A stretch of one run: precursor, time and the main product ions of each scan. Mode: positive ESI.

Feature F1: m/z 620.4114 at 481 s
#Mass,abundance (%)
245.9350,14
331.9540,13
393.9702,19
413.9770,15
475.9890,16
477.9901,20
540.0056,40
558.0122,18
617.4515,14
620.4113,100

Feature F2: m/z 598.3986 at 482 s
#Mass,abundance (%)
87.0440,1
133.0853,4
188.1027,2
243.1492,1
587.4062,3
587.9261,1
595.4814,1
595.9263,4
596.4225,4
598.3984,100

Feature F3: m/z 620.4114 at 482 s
#Mass,abundance (%)
245.9353,18
247.9307,16
331.9544,19
351.9589,17
393.9671,24
475.9924,21
477.9905,25
540.0067,70
558.0146,24
620.4092,100

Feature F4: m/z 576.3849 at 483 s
#Mass,abundance (%)
89.0595,5
133.0853,4
177.1278,2
210.1176,4
565.3916,2
565.8853,2
573.4258,9
573.9025,3
574.4130,5
576.3856,100

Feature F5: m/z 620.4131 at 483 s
#Mass,abundance (%)
245.9337,22
246.9189,19
331.9530,23
393.9699,28
413.9762,23
475.9906,22
477.9891,30
540.0047,65
558.0172,25
620.4113,100

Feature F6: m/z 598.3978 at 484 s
#Mass,abundance (%)
89.0588,3
210.1156,2
232.1352,2
298.1665,2
587.4001,2
587.9133,3
595.4065,3
595.9188,3
596.4152,9
598.3975,100

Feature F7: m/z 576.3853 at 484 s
#Mass,abundance (%)
133.0875,4
155.0974,3
188.1032,3
311.2803,3
565.8948,4
573.3606,3
573.4114,4
573.4368,4
574.4237,3
576.3846,100

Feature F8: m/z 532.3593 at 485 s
#Mass,abundance (%)
80.0537,2
89.0610,2
133.0835,4
210.1113,2
341.3084,2
395.2392,2
529.4155,3
530.3676,2
530.4113,2
532.3590,100

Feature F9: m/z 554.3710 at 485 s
#Mass,abundance (%)
89.0596,5
177.1154,2
210.1186,2
417.7561,2
521.8600,2
543.3782,2
543.8809,3
551.4033,3
552.3979,6
554.3705,100

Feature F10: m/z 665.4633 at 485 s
#Mass,abundance (%)
211.0961,4
373.2443,4
407.2512,3
409.2250,5
505.3471,5
661.4692,4
662.4089,9
662.4763,3
663.4540,16
665.4591,100

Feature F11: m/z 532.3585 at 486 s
#Mass,abundance (%)
133.0861,4
169.0549,2
177.1116,3
188.1005,4
337.3032,3
521.3655,3
521.8643,2
529.4035,5
530.3679,4
532.3570,100

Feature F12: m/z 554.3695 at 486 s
#Mass,abundance (%)
144.0760,3
199.1217,2
210.1181,2
254.1409,2
417.7449,5
543.8783,4
551.3964,7
551.8945,3
552.4016,4
554.3722,100

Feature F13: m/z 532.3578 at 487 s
#Mass,abundance (%)
89.0596,4
144.0822,3
210.1148,3
276.1610,3
521.8673,2
529.4072,4
529.8845,5
530.3346,3
530.3856,5
532.3593,100

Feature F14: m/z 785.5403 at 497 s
#Mass,abundance (%)
184.0736,4
704.9492,4
781.4887,4
781.5773,5
781.9943,9
782.5012,13
782.9896,10
783.5310,19
783.8882,6
785.5363,100

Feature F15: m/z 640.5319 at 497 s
#Mass,abundance (%)
89.0573,36
177.1136,21
385.2235,24
623.5203,35
624.5159,22
637.4604,88
638.3917,34
638.4547,30
638.9109,59
640.5347,100

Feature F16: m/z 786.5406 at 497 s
#Mass,abundance (%)
215.1252,6
321.2422,6
782.5148,8
782.9933,10
783.5101,20
783.9893,6
784.0611,7
784.5268,7
785.0226,6
786.5364,100

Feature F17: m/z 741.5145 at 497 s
#Mass,abundance (%)
133.0994,5
215.1313,6
311.2964,6
737.5134,6
738.4805,7
738.9661,6
739.4739,18
739.5501,8
739.9747,6
741.5154,100

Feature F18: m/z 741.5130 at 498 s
#Mass,abundance (%)
417.2742,4
737.4985,5
737.9519,7
738.4668,8
738.5284,4
738.9619,12
739.4643,14
739.5255,11
739.9844,7
741.5126,100

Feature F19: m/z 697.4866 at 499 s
#Mass,abundance (%)
87.0410,5
199.1397,5
227.1953,6
309.2806,7
339.3304,6
694.4865,9
694.9504,9
695.4392,9
695.4847,9
697.4838,100

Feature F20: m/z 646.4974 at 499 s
#Mass,abundance (%)
309.2797,4
531.3943,5
643.4180,14
643.4664,14
644.0013,5
644.4272,12
644.4704,10
644.5133,7
644.9064,5
646.4973,100

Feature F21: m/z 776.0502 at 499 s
#Mass,abundance (%)
117.0905,27
175.1323,26
186.1251,20
215.1407,22
309.2815,13
772.4913,34
773.5386,100
774.0076,14
774.4689,13
774.5375,77

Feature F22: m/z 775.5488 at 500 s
#Mass,abundance (%)
117.0924,21
175.1334,19
244.1666,11
309.2758,10
389.2312,10
771.4984,9
772.5584,13
773.5384,100
774.0098,11
775.5567,19

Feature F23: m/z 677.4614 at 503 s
#Mass,abundance (%)
109.1000,7
283.2517,10
309.2762,10
311.2975,10
489.3644,12
589.9266,8
674.4844,10
675.3801,15
675.4767,29
677.4572,100

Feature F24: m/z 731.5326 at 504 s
#Mass,abundance (%)
89.0614,10
101.0599,12
133.0838,9
309.2842,8
419.2272,8
727.9816,7
728.4586,10
728.5100,9
729.5112,42
731.5283,100

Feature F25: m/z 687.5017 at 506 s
#Mass,abundance (%)
223.0651,6
359.0188,4
360.0393,4
445.1218,4
446.1298,4
684.4717,9
684.9549,4
685.4096,6
685.4846,32
687.5020,100

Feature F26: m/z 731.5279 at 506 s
#Mass,abundance (%)
101.0591,5
339.3011,4
727.4741,5
727.5398,5
727.9650,5
728.4525,10
728.4972,4
729.5172,19
729.9713,9
731.5244,100

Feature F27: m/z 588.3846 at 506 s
#Mass,abundance (%)
227.1997,10
265.9445,8
585.3907,7
585.4395,7
585.6965,6
585.9057,6
586.0482,15
586.3710,13
586.8734,21
588.3830,100

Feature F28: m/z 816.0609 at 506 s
#Mass,abundance (%)
283.2645,10
307.2607,7
812.0292,12
812.5503,22
813.0471,32
813.5560,39
814.0432,10
814.1652,8
814.5535,24
816.0588,100

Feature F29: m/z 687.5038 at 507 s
#Mass,abundance (%)
157.1210,4
223.0616,4
359.0292,5
360.0305,4
371.1075,5
387.2505,3
684.9697,5
685.4857,14
685.9434,9
687.4999,100

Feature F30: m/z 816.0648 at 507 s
#Mass,abundance (%)
273.1813,6
782.5079,6
812.0323,6
812.5262,17
812.5786,20
813.0421,11
813.5507,22
814.0554,8
814.5510,24
816.0646,100

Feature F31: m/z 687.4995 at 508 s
#Mass,abundance (%)
89.0603,4
213.1461,4
283.2586,5
311.2744,4
683.5040,5
683.9594,4
684.4463,6
684.4963,5
685.4808,32
687.5005,100

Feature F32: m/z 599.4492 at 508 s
#Mass,abundance (%)
121.1011,2
239.1573,2
253.1754,4
346.2140,2
520.3242,2
596.4154,4
596.9017,3
597.4131,9
597.4468,7
599.4479,100

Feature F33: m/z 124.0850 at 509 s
#Mass,abundance (%)
83.0620,5
124.0854,100

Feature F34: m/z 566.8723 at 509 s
#Mass,abundance (%)
95.0559,23
172.1102,16
175.1482,21
227.2023,58
263.1375,16
283.0618,14
533.9286,16
564.4430,15
565.3448,29
566.8730,100

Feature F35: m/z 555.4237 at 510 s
#Mass,abundance (%)
144.0986,4
181.1583,3
217.0976,3
261.1224,3
419.3616,3
512.8246,3
552.0251,3
552.3365,3
552.3875,3
555.4231,100

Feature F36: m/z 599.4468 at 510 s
#Mass,abundance (%)
89.0588,5
167.1170,4
243.0810,4
287.1430,5
596.4012,4
596.8270,4
597.3558,4
597.4160,8
597.4705,8
599.4511,100

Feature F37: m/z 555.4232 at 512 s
#Mass,abundance (%)
93.0682,5
148.0721,3
219.1358,4
223.1421,3
325.1955,3
534.4889,3
552.5253,3
553.2870,4
553.4312,4
555.4232,100

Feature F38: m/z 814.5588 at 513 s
#Mass,abundance (%)
89.0622,15
119.0901,13
175.1284,18
810.5714,22
811.0129,28
811.5389,63
812.0262,39
812.5511,49
813.0430,29
814.5629,100

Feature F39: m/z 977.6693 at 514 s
#Mass,abundance (%)
227.2053,5
777.4991,10
973.6458,17
974.1306,6
974.5546,6
974.6626,7
975.6336,9
975.7357,6
976.1186,9
977.6730,100

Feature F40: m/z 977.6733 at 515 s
#Mass,abundance (%)
228.1996,4
311.2932,4
335.2159,5
477.8317,4
973.6319,10
975.1313,4
975.6310,6
975.7142,7
976.1355,4
977.6760,100

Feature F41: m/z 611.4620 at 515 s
#Mass,abundance (%)
135.1176,13
189.1599,16
423.3607,100
424.3671,74
608.3986,22
608.4713,11
609.3887,43
609.4865,12
609.8965,11
611.4664,22

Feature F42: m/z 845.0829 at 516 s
#Mass,abundance (%)
247.1516,5
309.2690,7
841.5199,9
841.5961,6
841.8795,7
842.0999,11
842.6025,11
843.0886,8
843.5674,29
845.0801,100

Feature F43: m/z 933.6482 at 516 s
#Mass,abundance (%)
846.5303,3
846.5866,3
847.5457,3
853.5507,4
929.6752,7
930.6154,9
931.5737,4
931.6540,9
932.0948,5
933.6526,100

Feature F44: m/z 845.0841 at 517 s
#Mass,abundance (%)
133.0870,6
177.1104,6
309.2796,8
841.5036,6
841.5641,13
841.6525,7
842.0710,6
842.5721,18
843.5775,30
845.0803,100

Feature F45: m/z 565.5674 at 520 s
#Mass,abundance (%)
247.1534,10
282.2797,74
283.2840,11
299.3228,10
310.3084,62
311.3189,14
327.3380,28
425.2790,10
563.3669,17
565.5696,100

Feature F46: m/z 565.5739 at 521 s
#Mass,abundance (%)
133.0833,11
281.2947,39
282.2807,100
283.2853,24
299.3035,13
309.3206,15
310.3107,61
327.3466,11
563.4658,19
565.5661,87

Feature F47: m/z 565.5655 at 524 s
#Mass,abundance (%)
281.2922,15
282.2787,84
283.2804,20
299.3034,12
309.3261,13
310.3117,66
311.3096,15
327.3402,14
563.3643,6
565.5690,100

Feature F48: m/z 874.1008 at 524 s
#Mass,abundance (%)
197.1455,12
215.1256,20
309.2822,31
788.5163,15
791.0198,14
870.0425,14
871.5816,32
872.0639,14
872.5888,41
874.1001,100

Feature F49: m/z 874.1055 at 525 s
#Mass,abundance (%)
788.5137,12
796.5212,11
817.5450,15
870.0756,15
870.1984,12
870.5845,23
871.5546,17
871.6260,25
872.5735,16
874.1003,100

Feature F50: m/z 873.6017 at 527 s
#Mass,abundance (%)
87.0458,8
869.5750,17
870.0709,24
870.5621,8
870.5882,9
870.6363,7
871.1240,8
871.6111,22
872.0550,7
873.6014,100

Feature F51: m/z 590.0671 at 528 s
#Mass,abundance (%)
186.1198,8
307.1810,12
411.3701,13
587.0063,11
587.0468,9
587.4188,20
587.4666,21
587.5463,100
588.5530,36
590.0639,93

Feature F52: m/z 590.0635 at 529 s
#Mass,abundance (%)
173.1046,6
225.0871,7
523.7188,7
587.3865,13
587.4365,15
587.5525,100
588.0427,8
588.4348,9
588.5550,32
590.0621,61

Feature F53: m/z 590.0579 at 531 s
#Mass,abundance (%)
217.1062,11
247.8318,6
317.1640,8
505.3229,6
574.5504,7
587.4247,6
587.5457,100
588.4066,7
588.5495,36
590.0661,41

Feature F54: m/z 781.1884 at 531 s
#Mass,abundance (%)
117.0892,59
227.1647,52
299.0583,75
307.2564,52
309.2725,100
364.2357,51
371.0996,53
778.5156,77
779.5882,65
781.1799,66

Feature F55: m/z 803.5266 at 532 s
#Mass,abundance (%)
166.1272,12
309.2834,20
782.5070,13
799.5896,15
800.5381,18
801.4866,12
801.5653,23
801.8773,12
802.0186,38
803.5240,100

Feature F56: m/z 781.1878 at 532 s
#Mass,abundance (%)
115.0748,28
166.0959,34
309.2764,67
769.5394,34
777.5069,41
777.5637,35
777.9818,27
778.5535,35
779.5533,47
781.1857,100

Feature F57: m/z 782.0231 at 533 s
#Mass,abundance (%)
133.0860,14
195.1482,17
217.1057,16
309.2829,16
778.5023,16
779.5283,21
779.5727,24
780.0018,20
780.5082,47
782.0213,100

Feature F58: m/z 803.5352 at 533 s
#Mass,abundance (%)
277.2053,10
307.2679,11
309.2732,20
323.2620,16
540.3537,10
799.5647,24
799.6359,16
800.5573,13
801.9949,11
803.5336,100

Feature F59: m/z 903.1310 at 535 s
#Mass,abundance (%)
385.1371,15
746.4365,12
899.2861,18
899.5345,25
899.6339,38
900.0685,23
900.1469,33
900.5953,31
901.6172,40
903.1285,100

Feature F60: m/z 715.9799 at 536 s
#Mass,abundance (%)
267.1620,23
287.1556,25
307.2667,28
309.2829,45
310.2852,34
339.2287,23
713.5195,35
713.9686,41
714.4642,58
715.9826,100

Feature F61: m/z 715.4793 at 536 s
#Mass,abundance (%)
89.0607,10
117.0917,12
283.2600,15
309.2783,25
310.2805,22
711.4496,10
712.9376,13
713.4553,16
713.5154,13
715.4796,100

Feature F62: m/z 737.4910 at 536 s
#Mass,abundance (%)
133.0975,14
283.2671,11
307.2671,27
309.2808,36
311.1943,11
734.5220,18
734.5815,13
735.5017,20
735.5587,20
737.4907,100

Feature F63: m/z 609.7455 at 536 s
#Mass,abundance (%)
117.0915,14
169.0954,6
203.0449,7
273.1835,8
361.1843,7
391.2580,8
561.8066,9
573.3204,7
608.0592,8
609.7449,100

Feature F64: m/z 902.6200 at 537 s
#Mass,abundance (%)
175.1316,8
661.4660,7
851.5800,8
898.5902,10
899.5544,8
899.6039,10
899.6304,13
900.6155,8
900.9487,13
902.6184,100

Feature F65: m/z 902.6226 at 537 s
#Mass,abundance (%)
307.2680,5
432.2093,5
849.5338,5
898.6509,6
899.0817,8
899.6507,10
900.0693,7
900.1313,7
900.6240,14
902.6182,100

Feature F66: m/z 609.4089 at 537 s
#Mass,abundance (%)
101.0732,7
123.1159,9
175.1300,8
211.0840,7
366.2721,9
599.3481,8
606.8033,8
607.3946,9
607.4346,7
609.4093,100

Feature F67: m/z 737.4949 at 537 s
#Mass,abundance (%)
157.1211,7
245.2332,7
263.2321,8
279.2308,8
523.6646,7
587.4020,8
734.5358,7
735.3673,7
735.5253,11
737.4954,100

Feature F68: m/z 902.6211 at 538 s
#Mass,abundance (%)
215.1297,8
227.1823,7
309.2795,13
409.2940,7
773.0175,10
899.6300,10
900.1286,9
900.6238,17
901.1058,21
902.6240,100

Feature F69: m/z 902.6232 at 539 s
#Mass,abundance (%)
101.0952,4
309.2775,6
485.2912,3
736.9708,4
825.5481,3
900.1544,5
900.6243,10
900.6675,8
901.0652,3
902.6254,100

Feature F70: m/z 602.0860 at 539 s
#Mass,abundance (%)
111.1213,14
117.0904,13
157.1060,13
175.1279,10
248.1630,12
411.3604,100
411.4063,12
412.3680,18
413.3671,13
599.3886,12

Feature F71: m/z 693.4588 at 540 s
#Mass,abundance (%)
101.0612,34
137.1084,30
282.8174,34
309.2728,100
310.2873,32
329.2209,31
615.6159,31
689.9898,34
691.4388,31
691.4880,37

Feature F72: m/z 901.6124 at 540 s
#Mass,abundance (%)
99.0758,23
199.1339,29
245.1903,22
583.0549,21
751.5472,22
858.0169,26
898.0544,43
899.5716,24
899.6350,39
901.6215,100

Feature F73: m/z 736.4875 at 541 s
#Mass,abundance (%)
91.0770,30
309.2862,37
323.2524,35
436.3099,30
716.0322,33
717.5067,35
733.5220,36
733.9391,38
734.4588,35
736.4771,100

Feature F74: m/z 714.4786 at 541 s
#Mass,abundance (%)
76.0421,38
117.0874,56
257.0417,36
307.2614,93
309.2837,100
345.1604,42
410.3230,39
711.5406,82
712.4335,67
712.5656,39

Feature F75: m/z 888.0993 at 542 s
#Mass,abundance (%)
115.0720,35
117.0948,34
186.1164,55
283.2743,28
750.0083,31
864.5848,35
884.5283,37
884.6600,35
885.6218,32
888.1037,100

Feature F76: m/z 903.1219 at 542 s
#Mass,abundance (%)
117.0912,5
309.2780,8
662.2292,5
823.0436,8
899.5880,7
900.0837,6
900.6058,9
901.4374,7
901.6176,32
903.1251,100

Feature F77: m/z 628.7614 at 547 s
#Mass,abundance (%)
81.0299,13
108.0865,10
137.1123,11
190.9034,28
215.1420,10
248.1592,11
625.0223,15
625.4797,17
626.4357,10
628.7556,100

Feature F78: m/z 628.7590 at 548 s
#Mass,abundance (%)
155.0714,7
175.1314,11
213.1014,7
267.1576,7
285.0042,8
624.9748,8
625.0455,14
625.2782,9
626.4421,8
628.7577,100

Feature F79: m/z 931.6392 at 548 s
#Mass,abundance (%)
175.1317,13
315.0837,12
460.2792,14
847.5514,19
928.6365,15
929.1711,30
929.6377,25
929.7253,16
930.1130,16
931.6464,100

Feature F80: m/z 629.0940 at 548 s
#Mass,abundance (%)
115.0759,9
190.9040,17
215.1458,10
626.4167,14
626.9088,9
626.9373,16
627.0891,9
627.4299,12
627.4720,10
629.0946,100

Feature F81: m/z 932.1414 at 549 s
#Mass,abundance (%)
316.9885,8
847.5555,8
881.2690,9
921.0333,9
928.3989,8
928.6573,19
929.6736,35
930.5648,8
930.6350,45
932.1426,100

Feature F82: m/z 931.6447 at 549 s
#Mass,abundance (%)
135.0941,6
311.2930,6
403.4255,5
450.0635,6
918.2083,8
927.6284,6
928.2371,6
929.1587,7
929.6765,14
931.6437,100

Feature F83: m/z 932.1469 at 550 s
#Mass,abundance (%)
89.0592,7
331.1648,8
408.2586,7
764.0356,7
876.5675,7
929.1596,12
929.6197,9
930.2961,9
930.6365,30
932.1462,100

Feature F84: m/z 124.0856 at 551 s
#Mass,abundance (%)
83.0593,5
107.0584,1
124.0860,100

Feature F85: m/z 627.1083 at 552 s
#Mass,abundance (%)
117.0923,9
190.9016,9
234.9991,7
363.2228,7
623.0415,18
624.0316,100
624.3952,9
624.9459,6
624.9974,6
625.0375,10

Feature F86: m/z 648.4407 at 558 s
#Mass,abundance (%)
81.0312,9
190.9104,12
302.1882,8
496.8357,8
587.5056,9
645.4691,10
646.0016,10
646.4868,13
646.7794,11
648.4407,100

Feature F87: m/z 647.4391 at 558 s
#Mass,abundance (%)
225.1526,25
493.0086,25
525.3415,25
644.4386,23
644.6920,49
645.2370,25
645.4307,35
645.4769,24
645.9233,24
647.4432,100

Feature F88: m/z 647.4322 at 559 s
#Mass,abundance (%)
81.0324,21
108.0873,12
117.0885,16
286.8581,11
351.2315,12
475.4097,10
641.9491,12
645.1928,14
645.4218,11
647.4345,100

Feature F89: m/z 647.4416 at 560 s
#Mass,abundance (%)
79.0675,23
120.0814,20
173.0793,23
185.1263,21
525.3525,30
545.4391,23
613.7368,33
645.1935,40
645.4648,21
647.4342,100

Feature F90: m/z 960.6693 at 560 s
#Mass,abundance (%)
275.1227,7
654.4178,7
687.5966,7
729.5129,6
738.0154,8
953.3035,7
956.6977,10
958.6755,7
959.1396,13
960.6666,100

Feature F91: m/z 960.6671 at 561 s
#Mass,abundance (%)
204.0630,9
287.1805,9
307.2777,9
308.8393,9
347.1963,8
407.9404,13
445.2857,8
788.4952,8
958.2208,10
960.6656,100

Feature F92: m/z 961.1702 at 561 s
#Mass,abundance (%)
429.2897,8
503.3055,9
606.5392,9
831.0980,11
863.5899,9
909.6239,9
958.1833,13
958.6817,9
959.6429,62
961.1699,100

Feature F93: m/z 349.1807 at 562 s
#Mass,abundance (%)
151.0983,3
161.0457,3
211.0949,5
233.0359,3
233.0771,3
261.1439,4
272.1000,3
347.1746,11
347.2119,5
349.1855,100

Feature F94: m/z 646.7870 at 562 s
#Mass,abundance (%)
293.1643,62
431.9038,59
467.3137,92
576.5232,100
632.4900,66
639.1277,64
643.4045,73
644.4723,67
644.4902,80
644.9437,95

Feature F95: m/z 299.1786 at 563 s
#Mass,abundance (%)
89.0599,28
133.0007,54
133.1044,39
153.0916,31
154.0817,41
159.0690,56
172.0778,36
252.8735,39
282.2402,38
297.1622,100

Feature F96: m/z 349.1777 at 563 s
#Mass,abundance (%)
199.1621,4
235.1649,7
249.2131,5
263.1274,4
268.9109,4
284.8110,4
305.2873,5
317.1125,4
347.1742,8
349.1829,100

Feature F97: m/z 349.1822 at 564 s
#Mass,abundance (%)
198.2285,5
244.8842,3
254.2782,3
291.1368,4
306.9858,3
347.2468,3
349.1850,100

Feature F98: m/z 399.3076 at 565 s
#Mass,abundance (%)
115.9661,4
116.0700,5
119.9550,5
186.9650,4
231.0657,6
247.1272,5
251.1252,4
378.0135,5
378.9667,4
399.3074,100

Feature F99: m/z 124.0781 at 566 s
#Mass,abundance (%)
83.0592,89
84.0460,89
84.0591,100
107.0582,93
121.9665,78

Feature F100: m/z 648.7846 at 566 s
#Mass,abundance (%)
81.0320,11
137.1044,8
150.0638,9
157.0997,8
273.1851,10
313.1971,13
437.2815,9
639.1030,8
646.1555,9
648.7793,100
